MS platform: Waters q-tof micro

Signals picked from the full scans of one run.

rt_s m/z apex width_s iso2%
333 824.626 3.1e4 3 -
333 813.684 2.5e4 4 20
333 822.646 2.4e4 4 -
333 802.634 1.2e5 5 16
334 799.669 1.2e5 3 -
334 565.568 2.0e4 2 9
334 761.652 1.3e4 3 15
334 821.652 2.5e4 3 -
334 840.649 1.0e5 3 18
334 862.631 1.7e4 3 -
334 772.612 6.5e4 5 -
335 776.621 5.6e4 3 14
336 850.670 2.8e4 3 19
337 773.648 2.2e4 3 -
337 824.650 5.9e4 3 -
337 796.622 3.5e4 6 -
337 774.640 2.6e5 5 15
337 782.607 2.2e4 3 -
338 748.624 1.1e6 3 11
338 770.606 1.2e5 3 -
339 786.584 2.9e4 3 -
339 838.592 1.5e4 3 24
340 806.610 1.4e4 3 -
341 780.593 3.8e4 3 -
342 798.605 5.8e4 3 -
342 667.529 2.2e4 3 12
342 683.504 1.6e4 2 20
342 662.573 1.3e4 2 -
343 801.664 2.8e4 6 -
343 760.588 2.2e4 6 -
343 730.576 5.4e4 4 -
343 704.560 2.5e4 3 -
344 643.529 4.1e4 5 -
344 619.520 1.2e4 4 -
344 659.502 1.9e4 5 -
344 639.577 1.7e4 4 -
344 603.536 1.4e4 4 -
344 617.513 1.2e5 4 -
344 313.275 9.7e4 3 3
344 591.498 4.4e4 2 10
344 586.543 2.2e4 2 11
344 595.532 1.6e4 3 9
344 607.472 1.6e4 3 15
344 640.587 1.4e4 4 10
345 612.558 8.3e4 3 13
345 577.521 5.2e4 3 -
345 633.487 4.4e4 5 -
345 551.505 3.0e4 2 10
345 339.291 6.6e4 3 -
345 892.682 2.3e4 3 18
345 638.574 3.5e4 4 -
346 816.653 3.1e5 5 14
346 838.634 4.8e4 2 16
346 826.671 3.1e4 3 21
346 864.649 2.4e4 2 -
347 842.666 1.6e5 3 15
347 732.591 1.6e4 5 19
348 851.645 2.5e4 4 -
348 706.578 1.8e4 3 13
348 813.688 1.9e6 3 14
348 835.669 1.7e5 4 15
348 813.977 2.6e4 2 -
348 852.649 1.4e4 3 -
349 790.635 2.0e5 3 14
349 903.658 1.4e4 4 -
349 812.618 2.3e4 3 -
350 839.698 1.5e4 4 16
351 877.644 1.2e4 3 -
351 787.671 4.7e5 3 15
351 809.654 8.8e4 3 15
351 868.682 3.2e4 7 -
352 825.628 1.6e4 3 -
352 850.641 1.6e4 3 -
352 628.605 2.4e4 3 13
352 894.698 1.2e4 7 -
353 646.615 1.2e4 3 15
353 668.598 2.3e4 3 11
353 684.571 1.2e4 3 21
354 800.619 2.3e4 4 16
355 876.686 1.7e4 3 26
355 824.620 1.2e4 3 -
356 782.608 2.0e4 3 23
356 792.674 1.9e4 2 18
356 832.666 5.9e4 3 16
356 810.683 4.2e4 2 17
356 774.604 1.9e4 4 14
356 848.642 1.8e4 3 -
356 846.677 1.2e4 3 -
356 748.588 3.0e4 2 13
357 852.684 1.4e4 3 25
359 815.701 1.9e5 3 15
359 837.683 3.9e4 2 18
359 806.650 2.9e4 3 22
359 784.665 2.3e4 2 14
359 766.657 1.2e4 2 13
360 856.681 1.2e4 3 18
360 800.644 1.2e4 4 -
360 668.596 1.3e4 3 -
362 789.685 3.3e4 3 17
362 827.699 2.9e4 3 -
